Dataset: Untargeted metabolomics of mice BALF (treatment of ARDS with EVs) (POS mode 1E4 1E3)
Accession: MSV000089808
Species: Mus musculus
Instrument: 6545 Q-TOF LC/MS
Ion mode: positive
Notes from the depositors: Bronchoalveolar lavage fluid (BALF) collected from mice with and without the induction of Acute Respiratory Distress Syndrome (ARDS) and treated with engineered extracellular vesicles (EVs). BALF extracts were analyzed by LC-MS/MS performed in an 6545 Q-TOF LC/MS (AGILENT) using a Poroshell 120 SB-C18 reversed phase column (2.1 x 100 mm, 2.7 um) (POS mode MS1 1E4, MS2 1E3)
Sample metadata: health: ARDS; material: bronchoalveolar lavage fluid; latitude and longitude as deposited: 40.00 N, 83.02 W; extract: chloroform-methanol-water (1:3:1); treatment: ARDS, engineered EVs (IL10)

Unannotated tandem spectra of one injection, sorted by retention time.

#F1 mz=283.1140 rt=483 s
84.959 <50>, 110.986 <37>, 122.071 <25>, 146.032 <43>, 184.003 <35>, 193.105 <24>, 194.931 <31>, 204.977 <58>, 218.969 <33>, 223.085 <45>, 232.914 <39>, 246.957 <31>, 264.925 <36>, 283.114 <100>

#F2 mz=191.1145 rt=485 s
70.958 <13>, 86.953 <19>, 123.905 <43>, 148.074 <27>, 149.087 <9>, 180.943 <20>, 191.113 <100>

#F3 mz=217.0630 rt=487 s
157.908 <31>, 162.045 <73>, 166.946 <32>, 174.014 <29>, 174.038 <7>, 183.783 <8>, 184.929 <46>, 185.004 <100>, 185.065 <20>, 188.098 <16>, 198.978 <29>, 199.018 <14>, 199.090 <66>, 206.909 <31>

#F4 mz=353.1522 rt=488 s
60.081 <4>, 105.015 <4>, 137.057 <5>, 169.046 <6>, 195.023 <4>, 209.076 <15>, 229.865 <5>, 265.138 <32>, 280.926 <6>, 291.154 <6>, 303.012 <6>, 323.055 <4>, 335.139 <11>, 353.154 <100>

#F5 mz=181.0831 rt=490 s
84.960 <100>, 90.983 <3>, 93.014 <9>, 107.027 <4>, 107.048 <8>, 111.054 <9>, 116.975 <7>, 134.893 <5>, 134.940 <8>, 135.039 <5>, 150.943 <6>, 162.930 <7>, 163.038 <14>

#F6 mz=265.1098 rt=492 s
131.047 <39>, 132.960 <85>, 145.097 <33>, 158.889 <51>, 170.886 <27>, 174.114 <39>, 198.035 <40>, 200.801 <30>, 200.944 <35>, 213.912 <29>, 214.915 <100>, 214.945 <93>, 214.979 <47>, 220.095 <31>

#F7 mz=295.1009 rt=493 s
74.023 <21>, 84.960 <100>, 109.064 <16>, 120.078 <44>, 136.085 <27>, 175.970 <23>, 200.978 <19>, 213.983 <20>, 214.939 <19>, 223.142 <16>, 239.956 <31>, 244.918 <26>, 249.088 <99>, 267.091 <17>

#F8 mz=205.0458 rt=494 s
84.957 <6>, 99.006 <9>, 124.963 <12>, 130.888 <18>, 133.106 <15>, 136.938 <13>, 138.979 <10>, 140.955 <7>, 154.974 <100>, 162.098 <15>, 168.987 <26>, 172.018 <6>, 172.985 <23>, 177.093 <12>

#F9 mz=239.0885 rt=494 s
61.009 <9>, 97.063 <9>, 115.926 <19>, 128.029 <12>, 160.936 <25>, 171.031 <15>, 174.955 <17>, 175.049 <12>, 188.965 <15>, 192.956 <10>, 194.047 <13>, 206.956 <18>, 221.075 <15>, 239.087 <100>

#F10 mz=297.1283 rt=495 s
163.037 <2>, 178.084 <2>, 194.775 <3>, 243.064 <3>, 264.891 <3>, 264.932 <11>, 264.997 <7>, 265.038 <11>, 265.055 <8>, 265.097 <4>, 266.002 <6>, 278.977 <3>, 279.089 <7>, 297.130 <100>

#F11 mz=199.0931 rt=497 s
74.929 <23>, 84.958 <29>, 100.969 <20>, 105.034 <19>, 112.994 <17>, 120.953 <39>, 136.927 <18>, 136.984 <28>, 150.961 <34>, 150.997 <52>, 152.902 <33>, 154.119 <17>, 166.959 <100>, 199.092 <28>

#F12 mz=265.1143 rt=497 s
137.060 <46>, 142.979 <57>, 152.027 <98>, 157.078 <96>, 178.105 <23>, 187.020 <14>, 200.925 <83>, 202.924 <7>, 205.085 <100>, 215.015 <23>, 231.007 <46>, 233.124 <54>, 246.936 <52>, 247.086 <51>

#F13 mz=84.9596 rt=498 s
56.964 <13>, 68.951 <14>, 68.989 <1>, 84.959 <100>

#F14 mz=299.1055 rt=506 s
109.064 <21>, 112.991 <17>, 139.005 <26>, 163.036 <17>, 185.080 <18>, 197.038 <22>, 204.085 <18>, 220.872 <15>, 221.021 <22>, 226.941 <29>, 265.879 <17>, 267.082 <31>, 281.095 <20>, 299.110 <100>

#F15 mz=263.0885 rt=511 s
60.081 <5>, 80.948 <13>, 194.853 <4>, 198.937 <15>, 226.963 <6>, 230.889 <25>, 230.957 <10>, 230.970 <10>, 231.065 <6>, 235.059 <5>, 244.906 <8>, 245.081 <5>, 248.113 <5>, 263.087 <100>

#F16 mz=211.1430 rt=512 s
84.959 <1>, 98.059 <4>, 109.060 <7>, 123.115 <2>, 130.950 <4>, 168.068 <5>, 179.028 <14>, 187.921 <7>, 192.942 <8>, 193.010 <14>, 193.038 <2>, 193.084 <10>, 211.142 <100>

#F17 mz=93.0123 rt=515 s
60.949 <4>, 61.062 <4>, 63.003 <4>, 69.967 <12>, 74.883 <2>, 75.000 <15>, 79.953 <1>, 84.960 <10>, 93.012 <100>

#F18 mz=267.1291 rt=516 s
86.095 <27>, 88.952 <22>, 110.974 <19>, 154.046 <67>, 154.083 <25>, 156.887 <36>, 175.075 <19>, 188.998 <14>, 189.038 <16>, 193.085 <31>, 216.940 <55>, 230.913 <28>, 250.820 <16>, 267.129 <100>

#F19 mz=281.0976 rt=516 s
90.986 <3>, 230.885 <3>, 237.085 <4>, 244.971 <1>, 248.853 <2>, 248.896 <2>, 248.968 <12>, 249.922 <3>, 249.963 <2>, 250.115 <2>, 262.940 <2>, 262.980 <18>, 265.067 <3>, 281.099 <100>

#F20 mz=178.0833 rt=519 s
52.972 <1>, 84.956 <5>, 118.942 <2>, 140.006 <7>, 161.015 <1>, 161.947 <10>, 161.968 <13>, 161.992 <11>, 162.048 <1>, 171.031 <7>, 178.082 <100>

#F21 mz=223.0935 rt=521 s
84.960 <49>, 111.078 <26>, 124.987 <20>, 157.063 <40>, 161.037 <24>, 163.123 <24>, 165.943 <14>, 172.933 <54>, 176.919 <15>, 176.981 <28>, 177.099 <52>, 178.978 <15>, 205.062 <24>, 223.091 <100>

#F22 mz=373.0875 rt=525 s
90.952 <4>, 121.101 <22>, 210.110 <4>, 230.966 <10>, 259.085 <10>, 288.802 <8>, 294.963 <6>, 308.951 <14>, 352.180 <5>, 354.859 <3>, 355.104 <9>, 355.128 <5>, 356.164 <11>, 373.086 <100>

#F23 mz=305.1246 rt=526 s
84.953 <22>, 145.015 <19>, 163.082 <16>, 189.042 <30>, 212.942 <17>, 217.079 <19>, 233.067 <36>, 254.922 <21>, 268.934 <15>, 277.095 <100>, 277.186 <14>, 278.090 <19>, 303.109 <16>, 305.127 <24>

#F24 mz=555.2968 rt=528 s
81.031 <2>, 192.113 <2>, 287.035 <2>, 308.139 <3>, 317.188 <2>, 319.191 <2>, 347.070 <3>, 361.199 <2>, 464.930 <3>, 486.116 <2>, 518.101 <2>, 520.243 <4>, 523.272 <18>, 555.297 <100>

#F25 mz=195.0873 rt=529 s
84.960 <15>, 130.963 <9>, 135.078 <2>, 145.017 <3>, 150.869 <4>, 150.905 <2>, 162.950 <5>, 162.991 <10>, 163.057 <2>, 176.898 <3>, 177.030 <3>, 177.055 <3>, 185.932 <4>, 195.088 <100>

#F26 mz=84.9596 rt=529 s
56.964 <23>, 56.992 <1>, 59.968 <11>, 84.959 <100>

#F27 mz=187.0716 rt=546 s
75.000 <63>, 84.958 <31>, 94.058 <58>, 95.009 <34>, 95.083 <55>, 103.032 <73>, 106.951 <46>, 122.955 <45>, 124.989 <39>, 126.929 <39>, 138.984 <61>, 154.972 <100>, 164.104 <77>, 168.987 <19>

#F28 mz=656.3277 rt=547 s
484.266 <1>, 538.523 <2>, 559.927 <1>, 594.300 <1>, 610.266 <2>, 611.267 <1>, 636.732 <6>, 636.817 <1>, 645.804 <1>, 646.906 <1>, 652.294 <6>, 652.386 <1>, 654.161 <6>, 656.329 <100>

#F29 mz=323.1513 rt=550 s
114.063 <3>, 147.079 <3>, 163.131 <2>, 210.221 <1>, 212.021 <1>, 274.169 <3>, 290.996 <2>, 291.015 <3>, 291.951 <1>, 299.096 <1>, 305.098 <2>, 305.183 <2>, 306.889 <3>, 323.154 <100>

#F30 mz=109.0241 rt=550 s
63.022 <3>, 76.926 <9>, 76.997 <9>, 79.013 <73>, 79.045 <2>, 79.081 <3>, 84.960 <8>, 90.899 <5>, 90.979 <7>, 91.018 <12>, 101.006 <10>, 109.023 <100>
